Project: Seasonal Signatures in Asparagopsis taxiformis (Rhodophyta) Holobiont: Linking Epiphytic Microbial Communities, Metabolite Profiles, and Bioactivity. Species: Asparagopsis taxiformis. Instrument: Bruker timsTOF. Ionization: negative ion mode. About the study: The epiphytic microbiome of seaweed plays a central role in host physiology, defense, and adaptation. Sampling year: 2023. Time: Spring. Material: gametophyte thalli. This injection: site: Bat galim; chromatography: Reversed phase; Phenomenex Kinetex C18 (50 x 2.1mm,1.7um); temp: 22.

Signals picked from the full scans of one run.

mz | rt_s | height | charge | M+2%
340.940 | 423 | 1.6e3 | - | -
344.936 | 423 | 1.4e3 | - | -
287.224 | 424 | 5.4e3 | - | -
419.108 | 424 | 2.7e3 | - | -
138.940 | 424 | 1.3e3 | - | -
442.771 | 425 | 1.8e3 | - | -
881.353 | 426 | 2.3e3 | - | -
599.596 | 427 | 2.0e3 | - | -
470.726 | 429 | 4.7e3 | - | -
302.835 | 430 | 2.4e3 | - | -
255.234 | 430 | 1.3e3 | - | -
676.516 | 431 | 5.3e3 | - | -
688.532 | 431 | 3.3e3 | - | -
682.508 | 431 | 2.6e3 | - | -
332.742 | 431 | 1.9e3 | - | -
330.744 | 431 | 1.6e3 | - | -
456.677 | 433 | 2.7e3 | - | -
430.761 | 434 | 5.1e3 | - | -
372.755 | 434 | 5.1e3 | - | -
432.759 | 434 | 4.9e3 | - | -
712.466 | 434 | 4.8e3 | - | -
354.849 | 434 | 4.5e3 | - | -
350.852 | 434 | 3.5e3 | - | -
714.464 | 434 | 3.5e3 | - | -
454.679 | 434 | 3.2e3 | - | -
434.774 | 434 | 2.8e3 | - | -
588.617 | 434 | 2.7e3 | - | -
428.763 | 434 | 2.6e3 | - | -
638.530 | 434 | 2.4e3 | - | -
516.681 | 434 | 2.4e3 | - | -
672.597 | 434 | 2.4e3 | - | -
370.757 | 434 | 2.3e3 | - | -
670.598 | 434 | 2.2e3 | - | -
674.594 | 434 | 1.6e3 | - | -
166.918 | 434 | 1.4e3 | - | -
197.098 | 436 | 3.1e3 | - | -
640.529 | 436 | 2.7e3 | - | -
642.527 | 436 | 2.2e3 | - | -
288.738 | 436 | 1.3e3 | - | -
708.538 | 437 | 4.7e3 | - | -
796.470 | 437 | 3.9e3 | - | -
560.698 | 437 | 3.3e3 | - | -
335.224 | 437 | 3.0e3 | - | -
562.696 | 437 | 2.3e3 | - | -
750.524 | 437 | 2.0e3 | - | -
164.920 | 437 | 1.6e3 | - | -
296.761 | 437 | 1.6e3 | - | -
556.730 | 437 | 1.4e3 | - | -
756.519 | 437 | 1.2e3 | - | -
622.605 | 438 | 4.2e3 | - | -
800.468 | 438 | 2.9e3 | - | -
794.472 | 438 | 2.8e3 | - | -
754.521 | 438 | 2.2e3 | - | -
624.603 | 438 | 2.2e3 | - | -
558.700 | 438 | 1.9e3 | - | -
136.878 | 438 | 1.5e3 | - | -
752.522 | 439 | 2.3e3 | - | -
226.835 | 439 | 1.4e3 | - | -
844.459 | 439 | 1.3e3 | - | -
221.119 | 440 | 2.5e3 | - | -
650.653 | 440 | 1.5e3 | - | -
172.884 | 440 | 1.4e3 | - | -
200.838 | 441 | 3.6e3 | - | -
686.572 | 441 | 3.0e3 | - | -
688.570 | 441 | 2.6e3 | - | -
664.669 | 441 | 1.8e3 | - | -
734.559 | 441 | 1.6e3 | - | -
170.845 | 443 | 5.0e3 | - | -
640.625 | 443 | 1.4e3 | - | -
174.841 | 444 | 4.5e3 | - | -
144.965 | 445 | 1.5e3 | - | -
459.176 | 446 | 3.8e3 | - | -
461.174 | 446 | 3.3e3 | - | -
541.100 | 446 | 2.4e3 | - | -
558.605 | 446 | 1.4e3 | - | -
653.302 | 447 | 3.2e3 | - | -
430.832 | 447 | 1.9e3 | - | -
544.730 | 448 | 2.3e3 | - | -
242.119 | 448 | 2.2e3 | - | -
524.685 | 448 | 1.9e3 | - | -
546.727 | 448 | 1.5e3 | - | -
648.574 | 449 | 2.6e3 | - | -
524.723 | 449 | 1.1e3 | - | -
654.568 | 450 | 4.5e3 | - | -
401.307 | 450 | 4.0e3 | - | -
588.657 | 450 | 2.3e3 | - | -
333.221 | 450 | 2.2e3 | - | -
656.566 | 450 | 1.8e3 | - | -
558.745 | 450 | 1.6e3 | - | -
494.714 | 450 | 1.6e3 | - | -
590.654 | 450 | 1.6e3 | - | -
164.920 | 450 | 1.3e3 | - | -
752.505 | 451 | 4.0e3 | - | -
748.509 | 451 | 3.6e3 | - | -
542.661 | 451 | 3.5e3 | - | -
552.682 | 451 | 3.5e3 | - | -
337.240 | 451 | 3.3e3 | - | -
352.850 | 451 | 2.8e3 | - | -
800.454 | 451 | 2.7e3 | - | -
754.504 | 451 | 2.5e3 | - | -
554.680 | 451 | 2.4e3 | - | -
840.444 | 451 | 2.2e3 | - | -
600.581 | 451 | 1.7e3 | - | -
246.826 | 451 | 1.7e3 | - | -
607.000 | 451 | 1.3e3 | - | -
682.506 | 451 | 1.2e3 | - | -
598.582 | 451 | 1.2e3 | - | -
534.669 | 453 | 4.6e3 | - | -
472.771 | 453 | 3.5e3 | - | -
690.525 | 453 | 3.5e3 | - | -
474.769 | 453 | 3.2e3 | - | -
842.443 | 453 | 2.7e3 | - | -
628.611 | 453 | 2.6e3 | - | -
490.679 | 453 | 2.5e3 | - | -
790.461 | 453 | 2.4e3 | - | -
498.671 | 453 | 2.3e3 | - | -
744.507 | 453 | 2.2e3 | - | -
742.509 | 453 | 2.2e3 | - | -
550.683 | 453 | 2.1e3 | - | -
746.509 | 453 | 2.1e3 | - | -
759.517 | 453 | 2.0e3 | - | -
844.443 | 453 | 1.8e3 | - | -
777.526 | 453 | 1.5e3 | - | -
602.580 | 455 | 1.7e3 | - | -
775.529 | 455 | 1.4e3 | - | -
554.695 | 458 | 3.6e3 | - | -
379.169 | 458 | 2.4e3 | - | -
556.693 | 458 | 2.1e3 | - | -
377.170 | 458 | 2.1e3 | - | -
439.146 | 458 | 1.9e3 | - | -
345.248 | 458 | 1.6e3 | - | -
656.526 | 458 | 1.4e3 | - | -
401.151 | 459 | 4.3e3 | - | -
399.153 | 459 | 3.9e3 | - | -
720.439 | 459 | 1.8e3 | - | -
144.965 | 459 | 1.7e3 | - | -
369.302 | 459 | 1.7e3 | - | -
652.531 | 459 | 1.3e3 | - | -
134.895 | 459 | 1.3e3 | - | -
458.674 | 460 | 4.1e3 | - | -
662.656 | 460 | 1.9e3 | - | -
126.922 | 460 | 1.5e3 | - | -
722.571 | 460 | 1.5e3 | - | -
656.661 | 461 | 2.0e3 | - | -
464.667 | 461 | 1.5e3 | - | -
323.187 | 462 | 3.1e3 | - | -
291.161 | 462 | 2.8e3 | - | -
562.602 | 462 | 1.8e3 | - | -
429.286 | 462 | 1.8e3 | - | -
315.197 | 462 | 1.5e3 | - | -
556.608 | 462 | 1.4e3 | - | -
319.229 | 463 | 2.5e3 | - | -
281.250 | 464 | 3.8e3 | - | -
345.000 | 464 | 3.0e3 | - | -
510.742 | 464 | 2.5e3 | - | -
251.202 | 464 | 2.0e3 | - | -
508.743 | 465 | 1.9e3 | - | -
512.666 | 465 | 1.9e3 | - | -
512.741 | 465 | 1.6e3 | - | -
554.679 | 466 | 1.6e3 | - | -
614.613 | 470 | 4.4e3 | - | -
263.166 | 470 | 3.3e3 | - | -
134.895 | 470 | 1.4e3 | - | -
447.139 | 471 | 4.4e3 | - | -
221.155 | 471 | 1.7e3 | - | -
246.826 | 472 | 1.4e3 | - | -
184.864 | 472 | 1.3e3 | - | -
433.261 | 473 | 4.9e3 | - | -
295.229 | 473 | 1.5e3 | - | -
247.171 | 474 | 3.2e3 | - | -
588.669 | 476 | 4.9e3 | - | -
594.665 | 476 | 4.2e3 | - | -
672.594 | 476 | 1.6e3 | - | -
602.579 | 476 | 1.2e3 | - | -
347.016 | 477 | 1.5e3 | - | -
548.617 | 478 | 2.4e3 | - | -
590.568 | 479 | 4.0e3 | - | -
512.757 | 479 | 3.8e3 | - | -
640.553 | 479 | 3.2e3 | - | -
638.554 | 479 | 3.1e3 | - | -
598.561 | 479 | 2.0e3 | - | -
100.987 | 479 | 1.4e3 | - | -
242.831 | 479 | 1.3e3 | - | -
497.179 | 479 | 1.2e3 | - | -
236.756 | 481 | 5.1e3 | - | -
674.491 | 481 | 3.1e3 | - | -
738.567 | 481 | 2.7e3 | - | -
556.606 | 481 | 2.5e3 | - | -
676.488 | 481 | 2.3e3 | - | -
740.566 | 481 | 2.1e3 | - | -
672.493 | 481 | 2.1e3 | - | -
242.750 | 482 | 4.9e3 | - | -
558.605 | 482 | 4.8e3 | - | -
560.603 | 482 | 4.7e3 | - | -
722.437 | 482 | 4.6e3 | - | -
682.505 | 482 | 4.3e3 | - | -
578.597 | 482 | 4.3e3 | - | -
716.442 | 482 | 4.2e3 | - | -
572.603 | 482 | 4.1e3 | - | -
688.499 | 482 | 3.9e3 | - | -
766.427 | 482 | 3.6e3 | - | -
632.521 | 482 | 3.5e3 | - | -
288.738 | 482 | 3.5e3 | - | -
644.508 | 482 | 3.3e3 | - | -
284.742 | 482 | 3.2e3 | - | -
764.429 | 482 | 2.9e3 | - | -
562.601 | 482 | 2.7e3 | - | -
414.765 | 482 | 2.5e3 | - | -
768.425 | 482 | 2.4e3 | - | -
117.929 | 484 | 2.9e3 | - | -
260.842 | 484 | 1.5e3 | - | -
627.298 | 485 | 5.3e3 | 1 | -
230.156 | 486 | 2.9e3 | - | -
134.895 | 486 | 1.3e3 | - | -
393.266 | 487 | 4.8e3 | - | -
277.218 | 487 | 4.1e3 | - | -
443.302 | 487 | 3.6e3 | - | -
366.166 | 488 | 1.8e3 | - | -
461.364 | 490 | 1.9e3 | - | -
666.061 | 491 | 4.0e3 | - | -
499.212 | 491 | 1.8e3 | - | -
136.878 | 491 | 1.3e3 | - | -
451.208 | 492 | 4.8e3 | - | -
453.206 | 492 | 4.7e3 | - | -
533.132 | 492 | 1.7e3 | - | -
258.844 | 492 | 1.6e3 | - | -
513.227 | 494 | 2.7e3 | - | -
511.229 | 494 | 2.7e3 | - | -
497.213 | 494 | 1.9e3 | - | -
734.573 | 494 | 1.8e3 | - | -
718.574 | 496 | 4.3e3 | - | -
656.660 | 496 | 3.7e3 | - | -
662.655 | 496 | 3.5e3 | - | -
726.568 | 497 | 3.6e3 | - | -
138.875 | 497 | 2.0e3 | - | -
221.155 | 497 | 1.7e3 | - | -
642.661 | 497 | 1.7e3 | - | -
419.283 | 497 | 1.3e3 | - | -
588.615 | 498 | 2.2e3 | - | -
590.613 | 498 | 2.0e3 | - | -
364.287 | 498 | 1.4e3 | - | -
435.276 | 501 | 3.6e3 | - | -
433.333 | 502 | 1.8e3 | - | -
184.864 | 502 | 1.6e3 | - | -
545.200 | 503 | 4.1e3 | - | -
579.120 | 503 | 3.8e3 | - | -
581.118 | 503 | 3.6e3 | - | -
443.142 | 503 | 2.4e3 | - | -
337.239 | 503 | 1.7e3 | - | -
457.318 | 505 | 4.6e3 | - | -
186.927 | 505 | 3.0e3 | - | -
627.106 | 505 | 1.1e3 | - | -
321.242 | 506 | 5.1e3 | - | -
363.253 | 506 | 4.1e3 | - | -
264.161 | 507 | 5.2e3 | - | -
219.176 | 509 | 4.2e3 | - | -
722.573 | 511 | 1.3e3 | - | -
736.569 | 513 | 2.3e3 | - | -
804.482 | 513 | 1.9e3 | - | -
740.565 | 513 | 1.8e3 | - | -
343.270 | 514 | 2.4e3 | - | -
489.270 | 514 | 1.5e3 | - | -
236.106 | 514 | 1.4e3 | - | -
433.333 | 517 | 5.0e3 | - | -
341.307 | 517 | 4.7e3 | - | -
662.514 | 518 | 3.9e3 | - | -
660.517 | 519 | 3.1e3 | - | -
664.512 | 519 | 2.8e3 | - | -
631.513 | 519 | 1.8e3 | - | -
387.276 | 520 | 2.3e3 | - | -
365.219 | 520 | 1.4e3 | - | -
471.334 | 523 | 2.7e3 | - | -
284.742 | 524 | 1.8e3 | - | -
221.155 | 524 | 1.4e3 | - | -
332.896 | 525 | 4.9e3 | - | -
414.821 | 525 | 4.7e3 | - | -
412.823 | 525 | 4.6e3 | - | -
330.899 | 525 | 3.1e3 | - | -
334.894 | 525 | 2.9e3 | - | -
242.831 | 526 | 1.1e3 | - | -
398.329 | 527 | 4.2e3 | - | -
334.312 | 527 | 3.6e3 | - | -
429.248 | 527 | 2.8e3 | - | -
319.229 | 529 | 3.2e3 | - | -
379.359 | 529 | 2.6e3 | - | -
437.291 | 529 | 1.8e3 | - | -
468.235 | 529 | 1.4e3 | - | -
556.803 | 531 | 4.1e3 | - | -
414.323 | 531 | 3.4e3 | - | -
683.393 | 531 | 2.4e3 | - | -
368.318 | 531 | 2.1e3 | - | -
697.408 | 534 | 4.4e3 | - | -
467.233 | 534 | 3.6e3 | - | -
447.349 | 534 | 2.4e3 | - | -
158.845 | 537 | 1.5e3 | - | -
162.841 | 537 | 1.2e3 | - | -
242.177 | 538 | 2.3e3 | - | -
729.628 | 540 | 5.3e3 | 1 | -
337.236 | 540 | 4.8e3 | - | -
663.506 | 540 | 4.3e3 | 1 | -
621.405 | 540 | 2.8e3 | - | -
373.204 | 540 | 2.5e3 | - | -
680.621 | 543 | 4.8e3 | 1 | -
367.163 | 543 | 1.5e3 | - | -
425.187 | 543 | 1.3e3 | - | -
677.274 | 544 | 3.0e3 | - | -
411.171 | 546 | 1.9e3 | - | -
157.124 | 546 | 1.8e3 | - | -
144.965 | 546 | 1.3e3 | - | -
264.161 | 548 | 3.9e3 | - | -
495.370 | 549 | 5.2e3 | - | -
470.262 | 549 | 1.1e3 | - | -
489.191 | 551 | 4.4e3 | - | -
349.237 | 551 | 4.4e3 | - | -
755.642 | 551 | 3.7e3 | 1 | -
689.523 | 551 | 3.3e3 | - | -
321.242 | 551 | 2.8e3 | - | -
587.454 | 551 | 2.2e3 | - | -
682.335 | 551 | 2.2e3 | - | -
922.561 | 551 | 2.0e3 | - | -
456.273 | 551 | 1.5e3 | - | -
468.227 | 553 | 4.9e3 | - | -
138.940 | 553 | 3.7e3 | - | -
343.193 | 553 | 2.7e3 | - | -
740.642 | 553 | 2.5e3 | - | -
363.252 | 553 | 2.0e3 | - | -
573.230 | 553 | 1.8e3 | - | -
488.195 | 553 | 1.4e3 | - | -
536.295 | 553 | 1.2e3 | - | -
369.302 | 555 | 5.2e3 | - | -
140.938 | 555 | 3.0e3 | - | -
476.277 | 556 | 3.7e3 | - | -
405.038 | 556 | 1.6e3 | - | -
332.297 | 556 | 1.5e3 | - | -
355.286 | 558 | 4.3e3 | - | -
438.950 | 558 | 1.6e3 | - | -
697.409 | 558 | 1.6e3 | - | -
666.304 | 560 | 5.4e3 | 1 | -
487.193 | 560 | 4.7e3 | - | -
391.263 | 560 | 3.4e3 | - | -
678.279 | 560 | 2.0e3 | - | -
305.004 | 560 | 1.9e3 | - | -
447.239 | 560 | 1.8e3 | - | -
720.323 | 560 | 1.4e3 | - | -
713.440 | 562 | 4.3e3 | 1 | -
496.283 | 562 | 3.2e3 | - | -
556.303 | 562 | 2.4e3 | - | -
409.406 | 562 | 2.3e3 | - | -
436.953 | 562 | 1.9e3 | - | -
391.022 | 562 | 1.5e3 | - | -
525.381 | 564 | 4.9e3 | - | -
455.273 | 564 | 3.2e3 | - | -
345.016 | 564 | 1.8e3 | - | -
699.422 | 565 | 1.7e3 | - | -
446.243 | 567 | 3.8e3 | - | -
469.288 | 567 | 2.9e3 | - | -
493.354 | 567 | 2.6e3 | - | -
490.192 | 567 | 1.4e3 | - | -
715.420 | 567 | 1.3e3 | - | -
317.249 | 568 | 3.1e3 | - | -
866.530 | 570 | 1.8e3 | - | -
717.473 | 570 | 1.6e3 | - | -
517.353 | 572 | 4.1e3 | - | -
353.306 | 572 | 4.0e3 | - | -
127.002 | 572 | 1.4e3 | - | -
297.280 | 574 | 2.0e3 | - | -
417.341 | 576 | 3.2e3 | - | -
100.934 | 576 | 1.3e3 | - | -
652.288 | 577 | 3.7e3 | - | -
134.895 | 577 | 3.0e3 | - | -
638.273 | 577 | 2.0e3 | - | -
488.258 | 577 | 2.0e3 | - | -
118.918 | 579 | 1.5e3 | - | -
353.344 | 579 | 1.3e3 | - | -
328.286 | 581 | 3.1e3 | - | -
507.370 | 581 | 2.8e3 | - | -
734.310 | 581 | 2.0e3 | - | -
383.175 | 581 | 1.2e3 | - | -
435.297 | 583 | 1.5e3 | - | -
625.560 | 584 | 2.7e3 | - | -
511.261 | 584 | 1.5e3 | - | -
523.399 | 586 | 4.1e3 | - | -
221.155 | 586 | 2.1e3 | - | -
144.965 | 586 | 1.6e3 | - | -
411.170 | 586 | 1.6e3 | - | -
478.356 | 587 | 3.3e3 | - | -
510.264 | 587 | 2.3e3 | - | -
670.164 | 587 | 1.4e3 | - | -
421.282 | 587 | 1.3e3 | - | -
884.428 | 589 | 2.8e3 | 1 | 93
634.286 | 591 | 2.3e3 | - | -
932.414 | 591 | 1.6e3 | - | -
718.596 | 591 | 1.1e3 | - | -
479.375 | 593 | 5.2e3 | - | -
713.403 | 593 | 3.1e3 | - | -
623.102 | 593 | 2.9e3 | - | -
503.203 | 593 | 2.4e3 | - | -
505.202 | 593 | 2.4e3 | - | -
612.273 | 595 | 4.3e3 | - | -
621.103 | 595 | 3.8e3 | - | -
